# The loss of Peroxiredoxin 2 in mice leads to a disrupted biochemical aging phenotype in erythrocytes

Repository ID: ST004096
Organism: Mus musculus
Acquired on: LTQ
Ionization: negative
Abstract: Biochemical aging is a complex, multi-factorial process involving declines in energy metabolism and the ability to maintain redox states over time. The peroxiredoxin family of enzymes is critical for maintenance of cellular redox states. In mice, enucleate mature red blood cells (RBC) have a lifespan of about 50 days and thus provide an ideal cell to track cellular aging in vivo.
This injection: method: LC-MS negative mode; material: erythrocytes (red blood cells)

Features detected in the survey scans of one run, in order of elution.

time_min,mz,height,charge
0.18,316.3,1.5e3,-
0.19,316.7,1.7e3,-
0.33,120.3,3.5e3,-
0.40,338.7,3.2e3,-
0.42,251.1,1.6e3,-
0.43,338.1,1.6e3,-
0.45,372.8,1.9e3,-
0.54,438.9,3.2e3,1
0.55,530.8,1.2e4,1
0.55,604.8,1.1e4,1
0.55,678.7,5.1e3,-
0.55,324.9,2.0e3,-
0.55,361.0,1.9e3,-
0.55,168.3,2.7e3,-
0.56,426.1,7.3e3,-
0.56,369.0,5.3e3,-
0.56,309.0,3.5e3,1
0.56,540.8,2.0e3,-
0.57,173.1,1.5e4,-
0.57,450.9,4.2e3,-
0.57,154.1,3.7e3,-
0.57,336.1,3.5e3,-
0.57,291.0,3.3e3,-
0.57,404.2,1.7e3,-
0.58,137.1,9.8e3,-
0.58,524.9,2.5e3,-
0.58,372.3,1.9e3,-
0.58,337.2,1.5e3,-
0.59,372.9,5.8e3,1
0.59,452.8,4.2e3,-
0.59,386.3,4.1e3,-
0.59,606.4,3.3e3,-
0.59,470.6,3.3e3,-
0.59,631.9,3.2e3,-
0.59,257.2,2.9e3,-
0.59,549.2,2.7e3,-
0.59,439.0,2.5e3,-
0.59,458.1,2.4e3,-
0.59,476.6,1.6e3,-
0.60,106.4,1.5e4,-
0.60,289.1,1.3e4,-
0.60,214.7,9.9e3,-
0.60,269.1,8.0e3,1
0.60,472.6,4.6e3,-
0.60,429.0,4.3e3,-
0.60,558.6,3.8e3,-
0.60,568.7,3.3e3,-
0.60,549.7,3.1e3,-
0.60,458.8,3.0e3,-
0.60,359.0,2.6e3,-
0.60,288.0,2.4e3,-
0.60,722.5,2.1e3,-
0.60,395.0,2.1e3,-
0.60,870.5,1.9e3,-
0.60,244.8,1.9e3,-
0.60,748.6,1.9e3,-
0.60,387.7,1.7e3,-
0.60,311.3,1.7e3,-
0.60,349.0,1.6e3,-
0.61,103.1,1.6e4,-
0.61,552.6,1.6e4,1
0.61,480.6,1.3e4,-
0.61,176.9,1.0e4,-
0.61,496.7,1.0e4,-
0.61,658.6,1.0e4,-
0.61,684.3,9.6e3,-
0.61,534.3,9.0e3,-
0.61,650.6,7.7e3,-
0.61,526.7,6.3e3,-
0.61,333.9,4.4e3,-
0.61,416.9,4.3e3,1
0.61,174.2,4.3e3,-
0.61,451.8,4.0e3,-
0.61,402.3,3.9e3,-
0.61,500.6,3.6e3,-
0.61,616.6,3.4e3,-
0.61,446.9,3.3e3,1
0.61,647.5,2.2e3,-
0.61,584.7,1.8e3,-
0.61,579.0,1.7e3,-
0.61,219.0,1.4e4,-
0.61,552.0,6.7e3,-
0.61,402.8,6.4e3,-
0.61,559.7,5.5e3,-
0.61,594.4,4.9e3,-
0.61,334.1,4.5e3,-
0.61,387.0,4.1e3,-
0.61,273.0,4.1e3,-
0.61,392.8,3.5e3,-
0.61,632.6,3.0e3,-
0.61,533.1,2.6e3,-
0.61,240.3,2.3e3,-
0.61,718.6,2.2e3,1
0.61,692.0,2.0e3,-
0.61,352.9,1.8e3,-
0.61,642.0,1.8e3,-
0.61,744.8,1.6e3,-
0.62,134.1,6.3e3,-
0.62,243.2,4.4e3,-
0.62,307.1,4.0e3,-
0.62,261.2,3.8e3,-
0.62,662.5,3.4e3,-
0.62,344.9,3.1e3,-
0.62,431.4,2.3e3,-
0.62,870.9,2.0e3,-
0.62,646.8,2.0e3,-
0.62,499.7,1.9e3,-
0.63,190.3,5.3e3,-
0.63,780.6,5.2e3,-
0.63,258.1,4.8e3,-
0.63,232.0,4.1e3,-
0.63,634.7,3.3e3,-
0.63,712.0,2.3e3,-
0.63,322.1,2.0e3,-
0.63,879.7,1.6e3,1
0.63,147.1,1.4e4,-
0.63,294.9,1.3e4,-
0.63,614.4,9.0e3,-
0.63,238.0,6.6e3,-
0.63,606.1,5.7e3,-
0.63,531.6,3.9e3,-
0.63,296.9,3.2e3,-
0.63,300.1,2.7e3,-
0.63,376.1,2.5e3,-
0.63,683.5,2.3e3,-
0.63,291.2,2.2e3,-
0.63,296.3,2.1e3,-
0.64,165.1,1.4e4,-
0.64,176.1,1.1e4,-
0.64,355.3,9.9e3,-
0.64,341.8,8.2e3,-
0.64,369.8,5.4e3,-
0.64,341.1,5.3e3,-
0.64,136.1,4.2e3,-
0.64,379.8,3.8e3,-
0.64,274.4,3.5e3,-
0.64,317.1,3.1e3,-
0.65,170.0,1.0e4,-
0.65,181.1,9.3e3,-
0.66,331.0,1.3e4,-
0.66,594.0,1.2e4,-
0.66,353.5,9.3e3,-
0.66,567.2,6.6e3,-
0.66,326.0,4.7e3,-
0.66,128.2,3.5e3,-
0.66,287.0,2.8e3,-
0.66,521.2,1.1e4,-
0.66,303.9,1.1e4,-
0.67,332.5,1.4e4,-
0.67,209.0,1.1e4,-
0.67,200.0,1.0e4,-
0.68,740.2,1.6e4,-
0.68,443.7,1.5e4,-
0.68,242.8,1.5e4,-
0.68,236.9,1.5e4,-
0.68,714.9,1.5e4,-
0.68,392.8,1.3e4,-
0.68,294.6,1.1e4,-
0.68,358.7,1.1e4,-
0.68,470.9,1.1e4,-
0.68,314.9,9.8e3,-
0.68,538.6,1.6e4,-
0.68,562.6,1.6e4,-
0.68,881.6,1.6e4,-
0.68,698.7,1.5e4,-
0.68,436.0,1.5e4,-
0.68,751.6,1.5e4,-
0.68,425.9,1.4e4,-
0.68,535.6,1.4e4,-
0.68,686.6,1.4e4,-
0.68,738.1,1.3e4,-
0.68,585.8,1.3e4,-
0.68,419.9,1.3e4,-
0.68,417.8,1.3e4,-
0.68,646.4,1.2e4,-
0.68,699.6,1.2e4,-
0.68,892.5,1.1e4,-
0.68,754.4,1.1e4,-
0.68,771.3,1.1e4,-
0.68,886.1,8.9e3,-
0.68,786.6,8.5e3,-
0.69,406.0,1.6e4,-
0.69,615.8,1.6e4,-
0.69,777.6,1.6e4,-
0.69,545.5,1.6e4,-
0.69,422.8,1.5e4,-
0.69,413.8,1.5e4,-
0.69,540.7,1.4e4,-
0.69,744.1,1.4e4,-
0.69,335.9,1.3e4,-
0.69,665.8,1.3e4,-
0.69,431.6,1.3e4,-
0.69,317.8,1.3e4,-
0.69,692.7,1.3e4,-
0.69,298.1,1.3e4,-
0.69,790.5,1.3e4,-
0.69,896.1,1.2e4,-
0.69,208.1,1.2e4,-
0.69,437.8,1.2e4,-
0.69,131.1,1.1e4,-
0.69,116.2,1.0e4,-
0.70,668.0,1.6e4,-
0.70,921.0,1.5e4,-
0.70,824.2,1.5e4,-
0.70,275.1,1.5e4,-
0.70,676.4,1.5e4,-
0.70,756.9,1.5e4,-
0.70,836.4,1.4e4,-
0.70,490.0,1.4e4,-
0.70,660.8,1.4e4,-
0.70,707.0,1.4e4,-
0.70,626.4,1.3e4,-
0.70,788.9,1.3e4,-
0.70,688.8,1.2e4,-
0.70,775.2,1.2e4,-
0.70,731.1,1.2e4,-
0.70,709.9,1.2e4,-
0.70,858.6,1.1e4,-
0.70,763.6,1.1e4,-
0.70,809.0,1.1e4,-
0.70,159.1,1.0e4,-
0.70,100.1,8.7e3,-
0.70,943.0,8.4e3,-
0.70,843.2,8.3e3,-
0.70,218.3,1.6e4,-
0.70,710.5,1.5e4,-
0.70,514.8,1.5e4,-
0.70,226.1,1.4e4,-
0.70,542.7,1.4e4,-
0.70,647.4,1.4e4,-
0.70,933.4,1.4e4,-
0.70,585.3,1.4e4,-
0.70,602.4,1.4e4,-
0.70,941.4,1.4e4,-
0.70,773.1,1.3e4,-
0.70,779.5,1.3e4,-
0.70,905.1,1.2e4,-
0.70,454.7,1.1e4,-
0.70,798.1,1.1e4,-
0.70,397.9,1.1e4,-
0.70,683.8,8.5e3,-
0.71,590.7,1.6e4,-
0.71,580.1,1.5e4,-
0.71,829.4,1.5e4,-
0.71,574.9,1.5e4,-
0.71,253.3,1.5e4,-
0.71,810.8,1.5e4,1
0.71,720.2,1.5e4,-
0.71,800.8,1.4e4,-
0.71,586.3,1.4e4,-
0.71,609.4,1.4e4,-
0.71,705.1,1.4e4,-
0.71,732.2,1.3e4,-
0.71,809.4,1.3e4,-
0.71,872.3,1.3e4,-
0.71,623.7,1.3e4,-
0.71,726.7,1.2e4,-
0.71,864.5,1.1e4,-
0.71,880.1,1.0e4,-
0.71,728.5,9.4e3,-
0.71,290.0,8.4e3,-
0.71,297.2,8.2e3,-
0.72,324.0,1.6e4,-
0.72,907.4,1.5e4,-
0.72,352.4,1.5e4,-
0.72,584.9,1.5e4,-
0.72,774.7,1.4e4,-
0.72,759.5,1.4e4,-
0.72,588.0,1.4e4,-
0.72,581.0,1.3e4,-
0.72,587.2,1.2e4,-
0.72,840.5,1.2e4,-
0.72,274.1,1.1e4,-
0.72,598.0,1.1e4,-
0.72,765.6,9.9e3,-
0.72,746.9,8.7e3,-
0.72,108.1,8.2e3,-
0.73,630.3,1.5e4,-
0.73,737.3,1.5e4,-
0.73,704.1,1.5e4,-
0.73,690.4,1.4e4,-
0.73,684.8,1.4e4,-
0.73,582.0,1.4e4,-
0.73,813.6,1.3e4,-
0.73,574.1,1.3e4,-
0.73,752.7,1.2e4,-
0.73,533.9,1.1e4,-
0.73,764.5,1.1e4,-
0.73,174.2,1.1e4,-
0.73,278.2,1.0e4,-
0.73,778.6,1.0e4,-
0.73,462.2,1.0e4,-
0.73,815.6,9.5e3,-
0.73,677.9,8.4e3,-
0.73,334.3,1.6e4,-
0.73,117.1,1.4e4,-
0.73,557.7,1.1e4,-
0.73,511.8,1.1e4,-
0.73,709.0,9.1e3,-
0.74,423.8,8.2e3,-
0.75,104.2,1.2e4,-
0.75,178.1,9.4e3,-
0.75,257.1,6.4e3,-
0.75,341.8,5.5e3,-
0.75,103.2,1.6e4,-
0.75,340.8,8.8e3,-
0.75,332.9,4.4e3,-
0.75,118.2,4.0e3,-
0.76,214.2,7.9e3,-
0.76,249.1,7.7e3,-
0.76,469.9,7.0e3,-
0.76,350.0,6.3e3,-
0.76,537.0,6.3e3,-
0.76,120.2,4.8e3,-
0.76,238.1,4.2e3,-
0.76,304.2,3.4e3,-
0.76,662.1,2.9e3,-
0.76,265.0,2.6e3,-
0.76,402.1,2.3e3,-
0.77,244.2,6.7e3,-
0.77,377.1,6.5e3,-
0.77,401.2,4.1e3,-
0.77,258.9,3.8e3,-
0.77,415.8,3.7e3,-
0.77,504.8,3.5e3,-
0.77,753.0,3.3e3,-
0.77,191.1,3.2e3,-
0.77,202.1,3.1e3,-
0.77,394.0,2.9e3,-
0.77,502.4,2.3e3,-
0.77,380.0,2.1e3,-
0.77,693.0,1.4e4,1
0.77,532.8,1.2e4,-
0.77,445.0,6.5e3,-
0.77,483.9,6.4e3,-
0.77,220.1,5.7e3,-
0.77,519.9,4.5e3,-
0.77,409.3,4.3e3,-
0.77,237.2,3.9e3,-
0.77,703.1,3.7e3,-
0.77,192.0,3.4e3,-
0.77,421.0,2.5e3,-
0.77,339.2,2.4e3,-
0.77,204.1,2.2e3,-
0.77,293.2,2.1e3,-
0.78,114.2,1.2e4,-
0.78,448.8,1.1e4,-
0.78,702.0,5.0e3,-
0.78,257.3,4.2e3,-
0.78,206.3,2.3e3,-
0.78,539.1,2.0e3,-
0.79,195.1,8.4e3,-
0.79,140.1,4.0e3,-
0.79,142.2,3.2e3,-
0.80,225.9,9.7e3,-
0.80,207.1,5.2e3,-
0.80,196.2,3.2e3,-
0.81,502.9,9.0e3,-
0.81,301.1,4.3e3,-
0.82,273.7,1.2e4,-
0.82,230.0,1.1e4,-
0.82,260.1,4.2e3,-
0.82,326.9,3.2e3,-
0.82,267.1,2.5e3,-
0.82,575.0,1.7e3,-
0.83,457.1,1.1e4,-
0.83,264.0,7.1e3,-
0.83,243.1,4.8e3,-
0.83,276.0,4.0e3,-
0.83,266.1,2.8e3,-
0.83,495.0,1.8e3,-
0.83,175.0,9.4e3,-
0.83,330.0,3.3e3,-
0.83,326.2,2.6e3,-
0.83,300.7,2.3e3,-
0.83,479.0,2.1e3,-
0.83,287.3,1.6e3,-
0.84,194.1,2.5e3,-
0.84,270.4,1.7e3,-
0.84,411.4,1.5e3,-
0.85,242.3,2.0e3,-
0.85,287.0,1.5e3,-
0.85,360.2,3.0e3,-
0.86,618.1,3.8e3,1
0.86,198.2,2.5e3,-
0.86,311.3,2.3e3,-
0.87,251.0,3.2e3,-
0.87,235.1,3.2e3,-
0.87,178.1,2.6e3,-
0.87,351.3,1.8e3,-
0.87,324.4,1.5e3,-
0.87,337.4,1.5e3,-
0.88,560.1,1.5e4,1
0.88,293.2,1.5e3,-
0.89,726.1,2.1e3,-
0.89,274.4,1.5e3,-
0.90,665.0,8.6e3,1
0.91,116.2,8.2e3,-
0.91,558.1,2.8e3,-
0.92,543.9,1.9e3,1
